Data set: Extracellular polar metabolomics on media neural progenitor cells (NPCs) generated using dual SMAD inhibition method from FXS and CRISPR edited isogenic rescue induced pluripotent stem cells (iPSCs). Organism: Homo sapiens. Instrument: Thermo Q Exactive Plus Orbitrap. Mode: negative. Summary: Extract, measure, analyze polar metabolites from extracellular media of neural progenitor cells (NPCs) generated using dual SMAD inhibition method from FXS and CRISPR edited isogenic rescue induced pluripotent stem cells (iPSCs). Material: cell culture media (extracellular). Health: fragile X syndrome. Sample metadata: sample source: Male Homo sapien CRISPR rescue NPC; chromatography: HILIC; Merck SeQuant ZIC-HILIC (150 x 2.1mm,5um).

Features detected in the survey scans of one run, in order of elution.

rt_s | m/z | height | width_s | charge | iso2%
459 | 181.061 | 1.2e5 | 7 | - | -
459 | 203.056 | 1.1e5 | 10 | - | -
459 | 132.048 | 1.1e5 | 6 | - | -
459 | 345.080 | 1.1e5 | 11 | - | -
459 | 217.060 | 8.5e4 | 6 | - | -
459 | 207.050 | 7.7e4 | 7 | - | -
459 | 369.121 | 4.3e5 | 10 | 1 | 3
460 | 134.035 | 4.7e5 | 10 | - | -
460 | 164.835 | 2.9e5 | 9 | - | -
460 | 132.029 | 2.0e5 | 26 | - | -
460 | 138.018 | 1.7e5 | 47 | - | -
460 | 201.077 | 1.5e5 | 10 | - | -
460 | 185.045 | 1.1e5 | 13 | - | -
460 | 215.062 | 1.1e5 | 6 | - | -
460 | 94.976 | 1.1e5 | 13 | - | -
460 | 368.124 | 1.0e5 | 9 | - | -
460 | 97.039 | 9.8e4 | 6 | - | -
460 | 205.050 | 9.2e4 | 14 | - | -
462 | 154.050 | 2.5e5 | 17 | - | -
462 | 116.906 | 1.9e5 | 33 | - | -
462 | 217.021 | 1.8e5 | 10 | - | -
462 | 201.801 | 1.7e5 | 7 | - | -
462 | 167.836 | 1.6e5 | 6 | - | -
462 | 74.992 | 1.5e5 | 11 | - | -
462 | 195.077 | 1.4e5 | 55 | - | -
462 | 260.980 | 1.2e5 | 9 | - | -
462 | 258.982 | 1.1e5 | 6 | - | -
462 | 205.159 | 1.0e5 | 9 | - | -
462 | 143.053 | 9.6e4 | 14 | - | -
462 | 157.030 | 9.3e4 | 7 | - | -
462 | 171.831 | 8.8e4 | 6 | - | -
463 | 217.018 | 2.1e5 | 16 | - | -
463 | 152.071 | 1.6e5 | 16 | - | -
463 | 190.050 | 1.5e5 | 9 | - | -
463 | 193.050 | 1.3e5 | 9 | - | -
463 | 117.054 | 1.2e5 | 6 | - | -
463 | 127.002 | 1.0e5 | 6 | - | -
463 | 179.082 | 9.4e4 | 10 | - | -
464 | 239.023 | 4.0e5 | 15 | - | -
464 | 275.000 | 3.9e5 | 11 | 1 | 37
464 | 132.041 | 3.3e5 | 48 | - | -
464 | 122.060 | 2.5e5 | 35 | - | -
464 | 251.024 | 1.2e5 | 7 | - | -
464 | 171.102 | 8.2e4 | 13 | - | -
464 | 247.022 | 7.6e4 | 4 | - | -
464 | 341.895 | 7.3e4 | 6 | - | -
465 | 255.822 | 5.4e5 | 5 | - | -
465 | 259.816 | 2.0e5 | 6 | - | -
466 | 141.018 | 6.3e5 | 4 | - | -
466 | 215.041 | 5.7e5 | 14 | - | -
466 | 257.819 | 5.7e5 | 5 | - | -
466 | 215.043 | 5.3e5 | 17 | - | -
466 | 134.051 | 4.2e5 | 10 | - | -
466 | 134.051 | 4.1e5 | 10 | - | -
466 | 134.041 | 3.9e5 | 17 | - | -
466 | 382.075 | 2.9e5 | 12 | - | -
466 | 215.046 | 2.1e5 | 7 | - | -
466 | 133.045 | 1.9e5 | 33 | - | -
466 | 257.033 | 1.8e5 | 9 | - | -
466 | 134.095 | 1.4e5 | 13 | - | -
466 | 233.043 | 1.3e5 | 14 | - | -
466 | 95.060 | 1.2e5 | 13 | - | -
466 | 110.974 | 1.0e5 | 6 | - | -
466 | 155.034 | 9.7e4 | 13 | - | -
466 | 303.921 | 8.9e4 | 6 | - | -
467 | 157.051 | 7.3e5 | 6 | - | -
467 | 122.035 | 6.4e5 | 6 | - | -
467 | 124.050 | 4.6e5 | 6 | - | -
467 | 189.077 | 3.7e5 | 18 | - | -
467 | 162.066 | 3.4e5 | 6 | - | -
467 | 110.035 | 3.3e5 | 6 | - | -
467 | 138.066 | 2.5e5 | 6 | - | -
467 | 177.077 | 2.4e5 | 6 | - | -
467 | 146.035 | 2.0e5 | 6 | - | -
467 | 96.008 | 1.8e5 | 24 | - | -
467 | 215.064 | 1.7e5 | 6 | - | -
467 | 158.071 | 1.7e5 | 13 | - | -
467 | 212.020 | 1.7e5 | 11 | - | -
467 | 150.030 | 1.5e5 | 14 | - | -
467 | 177.040 | 1.5e5 | 23 | - | -
467 | 171.138 | 1.2e5 | 13 | - | -
467 | 200.093 | 1.1e5 | 11 | - | -
467 | 228.052 | 7.5e4 | 4 | - | -
469 | 133.996 | 1.4e5 | 26 | - | -
469 | 134.030 | 1.3e5 | 11 | - | -
469 | 146.024 | 9.9e4 | 7 | - | -
470 | 72.008 | 2.8e5 | 16 | - | -
470 | 74.992 | 1.9e5 | 17 | - | -
470 | 182.081 | 1.2e5 | 10 | - | -
470 | 164.034 | 9.8e4 | 14 | - | -
470 | 292.016 | 9.2e4 | 10 | - | -
470 | 239.035 | 8.7e4 | 25 | - | -
470 | 385.148 | 1.0e5 | 10 | - | -
472 | 134.052 | 4.2e5 | 8 | - | -
472 | 373.128 | 1.1e5 | 7 | - | -
472 | 412.103 | 9.6e4 | 17 | - | -
472 | 331.114 | 5.9e5 | 8 | 1 | -
473 | 141.018 | 6.1e5 | 7 | - | -
473 | 107.024 | 3.9e5 | 10 | - | -
473 | 95.024 | 3.6e5 | 16 | - | -
473 | 108.055 | 2.3e5 | 20 | - | -
473 | 170.081 | 1.8e5 | 30 | - | -
473 | 183.066 | 1.4e5 | 10 | - | -
473 | 295.103 | 1.4e5 | 7 | - | -
473 | 166.061 | 1.3e5 | 16 | - | -
473 | 328.028 | 1.0e5 | 8 | - | -
473 | 188.093 | 1.0e5 | 8 | - | -
473 | 97.180 | 9.7e4 | 8 | - | -
473 | 306.100 | 9.7e4 | 11 | - | -
473 | 250.948 | 8.0e4 | 21 | - | -
473 | 137.939 | 7.7e4 | 11 | - | -
473 | 98.031 | 7.5e4 | 6 | - | -
473 | 394.092 | 1.3e5 | 10 | 1 | -
474 | 137.034 | 7.2e5 | 24 | - | -
474 | 110.071 | 6.0e5 | 14 | - | -
474 | 155.058 | 5.1e5 | 14 | - | -
474 | 196.072 | 4.2e5 | 11 | - | -
474 | 150.055 | 2.9e5 | 23 | - | -
474 | 187.062 | 2.8e5 | 8 | - | -
474 | 280.104 | 2.6e5 | 14 | - | -
474 | 148.062 | 2.0e5 | 13 | - | -
474 | 149.071 | 1.9e5 | 24 | - | -
474 | 135.970 | 1.9e5 | 28 | - | -
474 | 146.071 | 1.8e5 | 17 | - | -
474 | 174.022 | 1.4e5 | 7 | - | -
474 | 226.083 | 1.4e5 | 4 | - | -
474 | 164.082 | 1.4e5 | 18 | - | -
474 | 161.052 | 1.3e5 | 8 | - | -
474 | 204.066 | 1.3e5 | 13 | - | -
474 | 111.055 | 1.3e5 | 6 | - | -
474 | 152.046 | 1.3e5 | 11 | - | -
474 | 158.071 | 1.2e5 | 10 | - | -
474 | 220.061 | 1.1e5 | 7 | - | -
474 | 79.956 | 1.1e5 | 8 | - | -
474 | 262.093 | 1.1e5 | 20 | - | -
474 | 280.095 | 1.0e5 | 11 | - | -
474 | 207.050 | 1.0e5 | 10 | - | -
474 | 183.077 | 1.0e5 | 10 | - | -
475 | 496.179 | 9.7e4 | 13 | 1 | -
476 | 160.060 | 6.2e5 | 51 | - | -
476 | 176.043 | 3.8e5 | 13 | - | -
476 | 125.043 | 3.4e5 | 45 | - | -
476 | 99.019 | 2.0e5 | 23 | - | -
476 | 120.995 | 1.9e5 | 7 | - | -
476 | 153.029 | 1.3e5 | 11 | - | -
476 | 179.082 | 1.2e5 | 7 | - | -
476 | 167.082 | 1.1e5 | 9 | - | -
476 | 316.115 | 1.0e5 | 17 | - | -
476 | 174.954 | 9.3e4 | 13 | - | -
476 | 122.071 | 7.4e4 | 6 | - | -
477 | 91.029 | 5.4e5 | 4 | - | -
477 | 134.035 | 4.9e5 | 7 | - | -
477 | 134.041 | 3.8e5 | 13 | - | -
477 | 190.072 | 2.9e5 | 23 | - | -
477 | 164.046 | 1.4e5 | 8 | - | -
477 | 185.092 | 1.2e5 | 6 | - | -
477 | 376.082 | 1.1e5 | 18 | - | -
477 | 280.979 | 9.7e4 | 13 | - | -
477 | 365.052 | 8.8e4 | 14 | - | -
477 | 244.083 | 1.2e5 | 48 | - | -
479 | 120.056 | 4.1e5 | 11 | - | -
479 | 172.062 | 3.1e5 | 13 | - | -
479 | 210.077 | 2.1e5 | 10 | - | -
479 | 146.035 | 2.0e5 | 8 | - | -
479 | 116.024 | 2.0e5 | 7 | - | -
479 | 215.043 | 2.0e5 | 6 | - | -
479 | 119.024 | 1.8e5 | 10 | - | -
479 | 158.046 | 1.6e5 | 13 | - | -
479 | 236.052 | 8.9e4 | 13 | - | -
479 | 171.102 | 8.7e4 | 9 | - | -
479 | 298.990 | 1.3e5 | 16 | - | -
480 | 169.097 | 4.9e5 | 20 | - | -
480 | 154.946 | 4.9e5 | 21 | - | -
480 | 248.079 | 1.7e5 | 10 | - | -
480 | 134.053 | 1.6e5 | 6 | - | -
480 | 193.035 | 1.5e5 | 30 | - | -
480 | 268.104 | 1.4e5 | 7 | - | -
480 | 212.075 | 1.4e5 | 21 | - | -
480 | 463.094 | 1.2e5 | 17 | 1 | -
480 | 171.138 | 1.1e5 | 6 | - | -
480 | 215.055 | 1.0e5 | 7 | - | -
480 | 153.016 | 9.0e4 | 7 | - | -
480 | 359.120 | 6.4e5 | 13 | - | -
480 | 265.148 | 2.4e5 | 27 | - | -
481 | 383.065 | 7.7e5 | 13 | 1 | -
481 | 283.030 | 6.5e5 | 14 | 1 | 3
481 | 221.012 | 3.8e5 | 14 | - | -
481 | 417.155 | 2.5e5 | 14 | 1 | -
481 | 96.968 | 1.9e5 | 8 | - | -
481 | 135.011 | 1.9e5 | 13 | - | -
481 | 417.188 | 1.9e5 | 18 | 1 | -
481 | 166.043 | 1.5e5 | 20 | - | -
481 | 349.162 | 1.4e5 | 13 | - | -
481 | 173.957 | 1.1e5 | 7 | - | -
481 | 207.050 | 8.9e4 | 6 | - | -
482 | 339.200 | 3.3e5 | 18 | 1 | -
482 | 307.084 | 1.2e5 | 16 | - | -
483 | 325.184 | 7.8e5 | 20 | 1 | -
483 | 118.979 | 4.7e5 | 27 | - | -
483 | 322.114 | 4.3e5 | 6 | 1 | -
483 | 148.990 | 3.7e5 | 23 | - | -
483 | 297.153 | 3.1e5 | 21 | - | -
483 | 269.088 | 1.7e5 | 15 | - | -
483 | 89.036 | 1.4e5 | 17 | - | -
483 | 238.127 | 1.3e5 | 30 | - | -
483 | 190.050 | 1.1e5 | 18 | - | -
483 | 232.028 | 1.1e5 | 29 | - | -
483 | 156.029 | 1.1e5 | 10 | - | -
483 | 490.978 | 3.0e5 | 11 | - | -
484 | 149.044 | 6.9e5 | 35 | - | -
484 | 152.001 | 5.9e5 | 20 | - | -
484 | 546.173 | 4.6e5 | 14 | - | -
484 | 116.927 | 2.3e5 | 23 | - | -
484 | 140.071 | 1.8e5 | 97 | - | -
484 | 193.090 | 1.5e5 | 16 | - | -
484 | 110.974 | 1.5e5 | 8 | - | -
484 | 335.095 | 1.4e5 | 7 | - | -
484 | 220.101 | 1.2e5 | 10 | - | -
484 | 360.123 | 1.0e5 | 10 | - | -
484 | 427.072 | 9.4e4 | 11 | - | -
484 | 473.240 | 8.6e4 | 11 | - | -
484 | 231.044 | 7.3e4 | 4 | - | -
485 | 444.086 | 1.5e5 | 16 | - | -
485 | 563.129 | 1.3e5 | 11 | 1 | -
486 | 141.018 | 7.6e5 | 13 | - | -
486 | 118.040 | 7.1e5 | 6 | - | -
486 | 157.051 | 6.9e5 | 6 | - | -
486 | 445.083 | 6.7e5 | 12 | 1 | -
486 | 120.055 | 6.3e5 | 6 | - | -
486 | 105.044 | 5.1e5 | 6 | - | -
486 | 308.099 | 3.1e5 | 25 | 1 | -
486 | 96.044 | 2.6e5 | 67 | - | -
486 | 178.071 | 2.3e5 | 28 | - | -
486 | 149.071 | 2.3e5 | 8 | - | -
486 | 173.082 | 2.0e5 | 6 | - | -
486 | 242.052 | 1.9e5 | 18 | - | -
486 | 139.006 | 1.8e5 | 23 | - | -
486 | 402.078 | 1.7e5 | 13 | - | -
486 | 152.071 | 1.7e5 | 13 | - | -
486 | 232.083 | 1.6e5 | 13 | - | -
486 | 312.172 | 1.6e5 | 20 | - | -
486 | 137.939 | 1.5e5 | 13 | - | -
486 | 127.002 | 1.2e5 | 6 | - | -
486 | 454.139 | 1.2e5 | 30 | - | -
486 | 251.104 | 1.2e5 | 7 | - | -
486 | 116.906 | 1.1e5 | 6 | - | -
486 | 189.066 | 9.7e4 | 7 | - | -
486 | 244.065 | 9.0e4 | 4 | - | -
486 | 278.981 | 8.8e4 | 31 | - | -
486 | 309.121 | 8.7e4 | 4 | - | -
486 | 260.078 | 7.3e4 | 6 | - | -
486 | 385.115 | 1.0e5 | 16 | - | -
487 | 403.102 | 6.8e5 | 10 | - | -
487 | 385.092 | 6.3e5 | 9 | 1 | -
487 | 99.044 | 5.3e5 | 48 | - | -
487 | 195.050 | 5.0e5 | 53 | - | -
487 | 144.037 | 3.2e5 | 40 | - | -
487 | 225.061 | 2.8e5 | 14 | - | -
487 | 360.011 | 2.1e5 | 20 | - | -
487 | 81.033 | 2.0e5 | 37 | - | -
487 | 195.077 | 1.7e5 | 8 | - | -
487 | 153.055 | 1.7e5 | 30 | - | -
487 | 239.064 | 1.6e5 | 7 | - | -
487 | 117.054 | 1.5e5 | 18 | - | -
487 | 227.052 | 1.2e5 | 4 | - | -
487 | 255.072 | 8.0e4 | 7 | - | -
487 | 363.004 | 7.3e4 | 11 | - | -
489 | 145.072 | 4.6e5 | 4 | - | -
489 | 281.027 | 3.0e5 | 8 | - | -
489 | 154.050 | 2.7e5 | 81 | - | -
489 | 163.049 | 2.6e5 | 65 | - | -
489 | 555.155 | 1.2e5 | 11 | 1 | 72
489 | 164.034 | 1.1e5 | 6 | - | -
489 | 229.119 | 1.0e5 | 6 | - | -
489 | 277.184 | 8.0e4 | 16 | - | -
489 | 382.048 | 9.7e4 | 10 | - | -
490 | 187.072 | 6.7e5 | 13 | - | -
490 | 145.004 | 6.7e5 | 17 | - | -
490 | 84.044 | 6.0e5 | 16 | - | -
490 | 144.029 | 3.4e5 | 13 | - | -
490 | 217.082 | 2.8e5 | 16 | - | -
490 | 456.984 | 1.8e5 | 24 | 1 | -
490 | 643.198 | 1.6e5 | 17 | 1 | -
490 | 219.077 | 1.1e5 | 48 | - | -
490 | 103.002 | 1.1e5 | 6 | - | -
490 | 195.066 | 1.1e5 | 8 | - | -
490 | 268.083 | 1.0e5 | 34 | - | -
490 | 223.061 | 9.7e4 | 8 | - | -
490 | 306.077 | 9.2e4 | 20 | - | -
490 | 352.093 | 8.5e4 | 10 | - | -
490 | 243.030 | 8.4e4 | 10 | - | -
490 | 260.093 | 7.4e4 | 6 | - | -
490 | 495.164 | 3.6e5 | 8 | 1 | -
490 | 353.090 | 1.9e5 | 12 | - | -
490 | 494.168 | 1.0e5 | 10 | - | -
491 | 130.039 | 7.2e5 | 6 | - | -
491 | 186.077 | 7.2e5 | 13 | - | -
491 | 86.023 | 6.0e5 | 17 | - | -
491 | 200.056 | 5.7e5 | 33 | - | -
491 | 175.061 | 5.5e5 | 11 | - | -
491 | 172.062 | 5.4e5 | 4 | - | -
491 | 135.055 | 5.3e5 | 6 | - | -
491 | 333.111 | 4.3e5 | 8 | 1 | -
491 | 170.045 | 4.1e5 | 34 | - | -
491 | 126.018 | 3.6e5 | 17 | - | -
491 | 173.045 | 3.5e5 | 21 | - | -
491 | 139.050 | 3.3e5 | 13 | - | -
491 | 213.088 | 2.9e5 | 4 | - | -
491 | 99.055 | 2.9e5 | 17 | - | -
491 | 228.088 | 2.9e5 | 4 | - | -
491 | 196.061 | 2.8e5 | 95 | - | -
491 | 137.071 | 2.8e5 | 37 | - | -
491 | 291.131 | 2.6e5 | 11 | - | -
491 | 110.043 | 2.4e5 | 10 | - | -
491 | 226.072 | 2.0e5 | 28 | - | -
491 | 253.083 | 1.9e5 | 17 | - | -
491 | 128.047 | 1.9e5 | 16 | - | -
491 | 134.053 | 1.9e5 | 13 | - | -
491 | 203.056 | 1.8e5 | 8 | - | -
491 | 460.172 | 1.8e5 | 17 | - | -
491 | 241.084 | 1.7e5 | 4 | - | -
491 | 208.061 | 1.5e5 | 94 | - | -
491 | 247.094 | 1.2e5 | 4 | - | -
491 | 226.109 | 1.1e5 | 4 | - | -
491 | 256.083 | 1.1e5 | 4 | - | -
491 | 221.066 | 9.9e4 | 20 | - | -
491 | 131.089 | 8.6e4 | 7 | - | -
491 | 259.094 | 8.6e4 | 4 | - | -
491 | 227.093 | 8.1e4 | 4 | - | -
491 | 346.056 | 7.9e4 | 20 | - | -
492 | 289.104 | 1.4e5 | 16 | 1 | -
492 | 649.214 | 9.6e4 | 18 | - | -
493 | 121.028 | 6.1e5 | 17 | - | -
493 | 292.059 | 3.0e5 | 10 | 1 | -
493 | 126.055 | 2.8e5 | 71 | - | -
493 | 475.147 | 2.7e5 | 15 | - | -
493 | 79.956 | 2.2e5 | 18 | - | -
493 | 131.038 | 2.1e5 | 11 | - | -
493 | 356.150 | 1.9e5 | 18 | - | -
493 | 315.101 | 1.9e5 | 7 | - | -
493 | 171.138 | 1.8e5 | 8 | - | -
493 | 313.100 | 1.6e5 | 25 | - | -
493 | 286.060 | 1.6e5 | 11 | - | -
493 | 177.066 | 1.6e5 | 44 | - | -
493 | 153.066 | 1.5e5 | 34 | - | -
493 | 97.180 | 1.5e5 | 13 | - | -
493 | 207.077 | 1.5e5 | 23 | - | -
493 | 228.099 | 1.3e5 | 8 | - | -
493 | 168.014 | 1.2e5 | 14 | - | -
493 | 220.061 | 1.2e5 | 4 | - | -
493 | 223.051 | 1.2e5 | 10 | - | -
493 | 458.126 | 1.1e5 | 7 | - | -
493 | 482.168 | 1.0e5 | 14 | - | -
493 | 332.115 | 1.0e5 | 11 | - | -
493 | 459.170 | 5.9e5 | 17 | - | -
493 | 461.168 | 9.8e4 | 14 | - | -
493 | 662.102 | 9.3e4 | 16 | - | -
494 | 114.055 | 4.8e5 | 20 | - | -
494 | 126.002 | 4.3e5 | 11 | - | -
494 | 627.221 | 2.3e5 | 17 | 1 | 18
494 | 167.034 | 2.2e5 | 34 | - | -
494 | 207.051 | 1.8e5 | 7 | - | -
494 | 152.071 | 1.7e5 | 23 | - | -
494 | 125.010 | 1.6e5 | 11 | - | -
494 | 201.019 | 1.4e5 | 17 | - | -
494 | 323.079 | 1.3e5 | 16 | - | -
494 | 190.050 | 1.2e5 | 7 | - | -
494 | 314.103 | 8.2e4 | 7 | - | -
496 | 90.008 | 7.3e5 | 13 | - | -
496 | 159.067 | 7.2e5 | 7 | - | -
496 | 93.008 | 5.8e5 | 13 | - | -
496 | 95.024 | 5.7e5 | 17 | - | -
496 | 150.066 | 5.5e5 | 6 | - | -
496 | 124.050 | 4.9e5 | 4 | - | -
496 | 97.039 | 4.3e5 | 10 | - | -
496 | 110.035 | 4.0e5 | 4 | - | -
496 | 162.066 | 3.8e5 | 7 | - | -
496 | 99.019 | 3.7e5 | 8 | - | -
496 | 481.164 | 3.6e5 | 18 | - | -
496 | 187.062 | 3.5e5 | 7 | - | -
496 | 189.077 | 3.4e5 | 7 | - | -
496 | 135.055 | 3.4e5 | 8 | - | -
496 | 151.050 | 3.1e5 | 45 | - | -
496 | 138.066 | 2.6e5 | 4 | - | -
496 | 230.067 | 2.5e5 | 10 | 1 | -
496 | 120.019 | 2.2e5 | 6 | - | -
496 | 204.088 | 1.9e5 | 8 | - | -
496 | 607.228 | 1.7e5 | 11 | - | -
496 | 169.050 | 1.7e5 | 6 | - | -
496 | 229.083 | 1.6e5 | 18 | - | -
496 | 72.044 | 1.5e5 | 8 | - | -
496 | 271.094 | 1.4e5 | 18 | - | -
496 | 236.104 | 9.9e4 | 50 | - | -
496 | 268.095 | 9.9e4 | 4 | - | -
496 | 329.087 | 9.7e4 | 18 | - | -
496 | 278.116 | 8.1e4 | 4 | - | -
496 | 285.110 | 8.1e4 | 4 | - | -
496 | 529.158 | 1.3e5 | 13 | - | -
496 | 540.054 | 1.1e5 | 17 | 1 | -
497 | 211.072 | 2.2e5 | 24 | - | -
